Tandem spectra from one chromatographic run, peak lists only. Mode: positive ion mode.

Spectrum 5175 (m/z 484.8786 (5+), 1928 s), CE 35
1997.116 ... 6
1996.367 ... 7
736.988 ... 7
736.349 ... 9
682.594 ... 4
681.973 ... 6
676.682 ... 8
676.073 ... 8
667.582 ... 4
581.602 ... 51
577.524 ... 100
573.322 ... 6
572.679 ... 4
570.448 ... 10
547.342 ... 5
540.767 ... 20
536.342 ... 49
508.841 ... 7
473.847 ... 6
470.178 ... 5
462.270 ... 5
456.820 ... 5

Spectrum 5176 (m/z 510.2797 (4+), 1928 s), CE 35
1994.467 ... 3
1991.604 ... 2
1976.131 ... 4
1963.374 ... 10
1958.944 ... 2
1946.156 ... 4
852.685 ... 2
796.297 ... 9
636.329 ... 100
630.863 ... 8
630.187 ... 13
627.092 ... 3
598.564 ... 11
594.610 ... 3
502.889 ... 6
502.178 ... 7
501.090 ... 4
498.977 ... 26
495.542 ... 3
492.988 ... 9
477.415 ... 2
473.473 ... 3

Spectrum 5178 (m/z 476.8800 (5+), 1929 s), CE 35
1936.071 ... 5
638.000 ... 5
602.567 ... 6
601.447 ... 18
594.147 ... 100
588.977 ... 6
588.274 ... 28
579.946 ... 5
564.171 ... 7
561.685 ... 12
556.090 ... 5
518.960 ... 24
470.318 ... 12
468.636 ... 27
465.366 ... 7
464.493 ... 4
462.873 ... 33
459.179 ... 15
445.968 ... 38
442.399 ... 6
441.589 ... 8
426.329 ... 9

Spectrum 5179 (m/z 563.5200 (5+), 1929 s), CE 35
1984.051 ... 15
1983.373 ... 10
1974.655 ... 10
1972.737 ... 9
1953.360 ... 11
1952.681 ... 12
1934.717 ... 17
1856.344 ... 11
803.168 ... 16
675.210 ... 13
674.527 ... 15
672.299 ... 100
667.639 ... 15
647.072 ... 18
634.739 ... 39
630.896 ... 15
630.274 ... 31
553.903 ... 11
552.129 ... 9
527.379 ... 12
523.824 ... 18
490.876 ... 14

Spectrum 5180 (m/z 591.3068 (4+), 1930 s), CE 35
1992.428 ... 26
1968.225 ... 32
1932.726 ... 23
1880.316 ... 12
744.288 ... 100
743.244 ... 13
738.136 ... 90
734.129 ... 21
732.315 ... 44
728.286 ... 14
726.206 ... 20
720.398 ... 13
700.468 ... 24
672.091 ... 17
670.624 ... 12
579.025 ... 16
577.943 ... 46
573.456 ... 14
570.505 ... 17
558.042 ... 27
551.071 ... 19
546.509 ... 11

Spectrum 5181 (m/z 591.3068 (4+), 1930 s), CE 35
1993.364 ... 45
1990.785 ... 24
1979.761 ... 16
1977.607 ... 19
1976.452 ... 18
1901.637 ... 22
744.496 ... 100
738.831 ... 32
738.023 ... 50
732.599 ... 26
728.675 ... 14
726.499 ... 15
720.341 ... 12
706.694 ... 12
700.447 ... 12
684.409 ... 12
672.056 ... 12
582.574 ... 14
578.153 ... 55
570.403 ... 13
551.195 ... 35
546.535 ... 13

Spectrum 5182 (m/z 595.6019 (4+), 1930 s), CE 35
1971.743 ... 9
1886.499 ... 13
941.619 ... 17
587.613 ... 26
586.940 ... 25
586.041 ... 28
585.315 ... 100
582.575 ... 16
581.939 ... 24
580.984 ... 33
579.268 ... 68
578.167 ... 59
576.978 ... 15
574.870 ... 18
573.785 ... 91
569.324 ... 21
563.734 ... 14
563.000 ... 12
559.862 ... 21
480.619 ... 63
474.847 ... 20
466.431 ... 10

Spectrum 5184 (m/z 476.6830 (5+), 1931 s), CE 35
1995.568 ... 6
1960.277 ... 6
1945.727 ... 8
1936.333 ... 5
601.424 ... 15
594.115 ... 100
588.225 ... 27
565.004 ... 5
564.187 ... 7
561.802 ... 18
555.922 ... 9
518.950 ... 12
470.303 ... 15
468.659 ... 17
465.128 ... 7
463.312 ... 14
462.690 ... 18
459.440 ... 13
445.924 ... 36
442.399 ... 4
441.508 ... 12
426.387 ... 7

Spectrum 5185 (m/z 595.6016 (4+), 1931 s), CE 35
1996.938 ... 28
1991.748 ... 39
1959.292 ... 19
1946.140 ... 19
941.472 ... 29
712.157 ... 29
587.461 ... 35
586.137 ... 15
585.308 ... 100
584.652 ... 16
582.403 ... 15
581.708 ... 35
580.912 ... 67
579.230 ... 96
578.247 ... 42
574.417 ... 24
573.691 ... 73
569.462 ... 29
563.329 ... 23
560.136 ... 15
480.556 ... 97
475.332 ... 20

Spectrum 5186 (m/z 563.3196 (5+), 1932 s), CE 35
1990.287 ... 31
829.210 ... 10
803.107 ... 19
769.303 ... 7
735.649 ... 8
674.916 ... 20
672.398 ... 100
667.748 ... 13
659.148 ... 6
647.180 ... 28
634.784 ... 27
630.508 ... 43
625.788 ... 7
623.421 ... 8
602.331 ... 7
554.044 ... 7
552.836 ... 6
527.492 ... 13
524.569 ... 7
523.801 ... 15
490.879 ... 8
279.190 ... 8

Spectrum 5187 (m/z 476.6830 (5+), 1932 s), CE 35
1975.768 ... 20
1970.078 ... 10
1948.259 ... 19
1934.295 ... 12
637.656 ... 13
602.529 ... 12
601.389 ... 24
594.416 ... 100
593.793 ... 42
588.340 ... 38
564.323 ... 11
561.794 ... 23
519.066 ... 25
470.334 ... 17
468.736 ... 25
467.934 ... 9
462.721 ... 19
459.011 ... 13
445.876 ... 72
442.351 ... 14
441.398 ... 13
426.330 ... 11

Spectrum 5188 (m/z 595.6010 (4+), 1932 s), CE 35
1999.348 ... 84
1960.774 ... 13
1920.350 ... 19
941.576 ... 18
712.485 ... 15
706.846 ... 12
699.453 ... 11
587.417 ... 47
585.480 ... 93
584.652 ... 15
582.088 ... 15
581.077 ... 24
579.182 ... 49
578.276 ... 73
574.773 ... 11
573.841 ... 100
569.992 ... 16
569.199 ... 18
563.625 ... 12
559.832 ... 16
480.612 ... 72
474.793 ... 35

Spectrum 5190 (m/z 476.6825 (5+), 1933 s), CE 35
1972.773 ... 12
1958.839 ... 11
602.479 ... 6
601.403 ... 11
594.118 ... 100
588.804 ... 9
588.111 ... 23
581.147 ... 4
580.225 ... 4
564.264 ... 9
561.746 ... 9
519.106 ... 28
513.247 ... 7
470.309 ... 13
468.814 ... 9
468.036 ... 7
465.522 ... 6
462.840 ... 20
459.340 ... 12
445.847 ... 44
441.505 ... 10
426.375 ... 8

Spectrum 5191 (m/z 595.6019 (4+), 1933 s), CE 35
1992.186 ... 31
1966.845 ... 10
1963.159 ... 13
941.543 ... 17
712.514 ... 11
669.583 ... 13
650.020 ... 15
587.410 ... 58
586.129 ... 35
585.255 ... 100
583.729 ... 12
582.737 ... 12
581.528 ... 31
579.326 ... 43
578.308 ... 72
573.771 ... 90
569.445 ... 20
563.140 ... 11
559.735 ... 11
480.571 ... 59
475.460 ... 11
474.729 ... 36

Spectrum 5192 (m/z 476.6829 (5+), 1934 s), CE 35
1998.676 ... 11
1996.683 ... 7
1971.317 ... 10
637.811 ... 6
602.514 ... 5
601.417 ... 13
594.052 ... 100
588.534 ... 27
587.759 ... 6
564.223 ... 8
562.139 ... 7
561.319 ... 7
518.939 ... 23
470.253 ... 14
468.567 ... 17
462.825 ... 33
459.308 ... 14
451.008 ... 5
446.434 ... 6
445.792 ... 25
441.580 ... 10
426.357 ... 8

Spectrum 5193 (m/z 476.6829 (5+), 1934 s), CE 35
1983.448 ... 7
1976.164 ... 6
1880.687 ... 9
602.424 ... 6
601.469 ... 16
594.311 ... 100
593.703 ... 11
588.475 ... 26
564.199 ... 6
561.780 ... 16
518.982 ... 22
470.353 ... 16
469.143 ... 6
468.477 ... 16
464.950 ... 8
462.837 ... 33
459.895 ... 5
459.221 ... 7
445.851 ... 45
442.469 ... 5
441.487 ... 9
426.343 ... 6

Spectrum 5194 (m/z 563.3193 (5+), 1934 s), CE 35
1999.230 ... 14
1993.000 ... 6
1841.911 ... 10
829.005 ... 6
803.225 ... 15
674.766 ... 11
672.350 ... 100
670.328 ... 6
667.885 ... 11
663.502 ... 6
647.047 ... 21
634.748 ... 26
630.947 ... 9
630.308 ... 38
625.786 ... 5
622.333 ... 8
601.290 ... 6
553.592 ... 6
527.375 ... 10
523.890 ... 14
522.086 ... 5
491.006 ... 6

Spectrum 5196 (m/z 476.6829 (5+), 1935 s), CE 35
1992.451 ... 4
1952.270 ... 4
1949.299 ... 5
637.633 ... 7
602.542 ... 5
601.551 ... 15
594.143 ... 100
588.218 ... 25
581.139 ... 6
564.412 ... 11
561.710 ... 13
556.310 ... 5
518.974 ... 22
513.396 ... 5
470.297 ... 14
468.558 ... 24
462.841 ... 31
459.378 ... 10
445.938 ... 41
442.378 ... 5
441.568 ... 8
426.369 ... 8

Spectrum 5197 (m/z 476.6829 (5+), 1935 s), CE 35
1993.240 ... 6
1983.863 ... 8
1939.865 ... 6
601.422 ... 16
594.197 ... 100
589.003 ... 7
588.275 ... 25
576.752 ... 6
564.400 ... 10
561.635 ... 10
519.669 ... 7
518.958 ... 17
470.370 ... 20
468.961 ... 9
468.302 ... 15
465.051 ... 7
463.004 ... 29
459.252 ... 10
445.922 ... 43
442.577 ... 6
441.588 ... 9
426.327 ... 8

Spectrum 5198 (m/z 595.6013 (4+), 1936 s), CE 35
1984.141 ... 22
1968.904 ... 10
1963.899 ... 23
942.605 ... 14
941.581 ... 21
712.804 ... 12
712.034 ... 12
706.691 ... 15
587.370 ... 39
585.509 ... 82
584.545 ... 16
583.109 ... 15
581.933 ... 10
581.014 ... 33
579.261 ... 28
578.260 ... 67
573.777 ... 87
569.370 ... 30
563.741 ... 10
559.631 ... 9
480.552 ... 100
475.070 ... 27

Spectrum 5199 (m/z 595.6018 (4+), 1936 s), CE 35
942.562 ... 10
941.561 ... 22
774.698 ... 11
712.244 ... 13
706.739 ... 8
669.568 ... 7
587.405 ... 55
585.431 ... 78
584.320 ... 10
582.022 ... 14
580.890 ... 30
579.167 ... 25
578.219 ... 60
576.661 ... 11
575.040 ... 9
573.835 ... 100
569.478 ... 38
567.912 ... 11
563.222 ... 22
480.597 ... 80
474.948 ... 29
451.004 ... 9

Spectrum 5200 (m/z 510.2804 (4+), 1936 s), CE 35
1796.331 ... 2
852.887 ... 2
796.267 ... 8
638.381 ... 3
637.499 ... 3
636.413 ... 100
630.980 ... 4
630.240 ... 9
627.121 ... 3
598.602 ... 8
502.232 ... 4
498.912 ... 16
497.769 ... 2
492.929 ... 2

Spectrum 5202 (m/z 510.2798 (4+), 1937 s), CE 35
1976.638 ... 3
796.658 ... 4
796.019 ... 5
674.730 ... 3
637.410 ... 3
636.330 ... 100
630.420 ... 15
627.025 ... 3
598.726 ... 8
592.555 ... 2
532.607 ... 2
501.786 ... 4
499.048 ... 16
492.941 ... 7

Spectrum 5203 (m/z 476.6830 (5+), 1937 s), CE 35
1983.119 ... 11
1956.786 ... 10
1949.555 ... 6
1929.211 ... 7
637.797 ... 7
601.414 ... 17
594.108 ... 100
588.514 ... 21
573.764 ... 7
564.287 ... 7
561.643 ... 7
519.101 ... 18
513.122 ... 7
470.442 ... 11
468.701 ... 16
467.535 ... 7
464.979 ... 6
462.745 ... 25
459.354 ... 17
445.875 ... 41
441.534 ... 10
426.352 ... 7

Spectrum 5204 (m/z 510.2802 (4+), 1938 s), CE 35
1997.117 ... 3
1982.590 ... 3
1981.758 ... 14
1972.443 ... 25
1955.692 ... 2
1942.419 ... 5
796.382 ... 12
638.080 ... 2
637.167 ... 6
636.241 ... 100
630.426 ... 18
598.530 ... 9
594.292 ... 4
568.825 ... 2
501.973 ... 8
500.679 ... 2
498.803 ... 31
492.829 ... 4
478.505 ... 2
473.020 ... 2

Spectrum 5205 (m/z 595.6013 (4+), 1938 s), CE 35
1993.689 ... 17
1987.270 ... 21
1981.975 ... 17
1961.980 ... 17
1949.085 ... 45
1836.228 ... 20
942.590 ... 14
941.668 ... 17
768.886 ... 14
712.764 ... 14
669.493 ... 20
587.317 ... 80
585.547 ... 100
580.952 ... 25
579.390 ... 24
578.332 ... 82
574.322 ... 72
573.601 ... 55
569.416 ... 33
563.137 ... 21
480.733 ... 74
474.819 ... 29

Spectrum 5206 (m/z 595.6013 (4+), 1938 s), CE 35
1999.205 ... 30
1995.835 ... 26
942.627 ... 12
941.649 ... 20
712.584 ... 20
706.903 ... 16
587.294 ... 60
585.832 ... 26
585.176 ... 69
583.581 ... 13
582.446 ... 15
581.086 ... 35
579.237 ... 18
578.276 ... 82
574.344 ... 30
573.723 ... 100
569.337 ... 30
563.137 ... 21
558.573 ... 12
480.580 ... 88
474.883 ... 41
466.566 ... 13

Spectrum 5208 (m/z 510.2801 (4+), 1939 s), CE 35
1997.828 ... 3
1985.052 ... 3
1968.206 ... 3
796.718 ... 3
796.107 ... 7
674.589 ... 2
639.100 ... 2
637.853 ... 2
636.322 ... 100
630.275 ... 16
626.912 ... 5
598.570 ... 8
569.079 ... 2
501.787 ... 4
498.856 ... 25
495.207 ... 3
492.750 ... 6
477.338 ... 2

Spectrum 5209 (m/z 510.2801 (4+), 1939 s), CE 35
1967.708 ... 5
796.239 ... 6
637.979 ... 4
636.470 ... 100
630.554 ... 15
627.018 ... 3
598.516 ... 6
501.903 ... 3
499.425 ... 2

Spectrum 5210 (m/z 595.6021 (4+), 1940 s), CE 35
1989.260 ... 11
1900.975 ... 17
941.583 ... 23
769.272 ... 13
712.546 ... 20
706.840 ... 11
587.307 ... 47
585.825 ... 51
585.175 ... 50
582.919 ... 11
580.985 ... 40
579.149 ... 15
578.192 ... 80
576.820 ... 17
573.767 ... 100
569.359 ... 29
565.046 ... 11
562.815 ... 13
559.811 ... 13
480.630 ... 90
475.325 ... 11
474.724 ... 24

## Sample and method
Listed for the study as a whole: food metagenome, blank sample
MS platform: LTQ-FT (Thermo Fisher Scientific)
This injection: organism: food metagenome; food: Bread
Dataset: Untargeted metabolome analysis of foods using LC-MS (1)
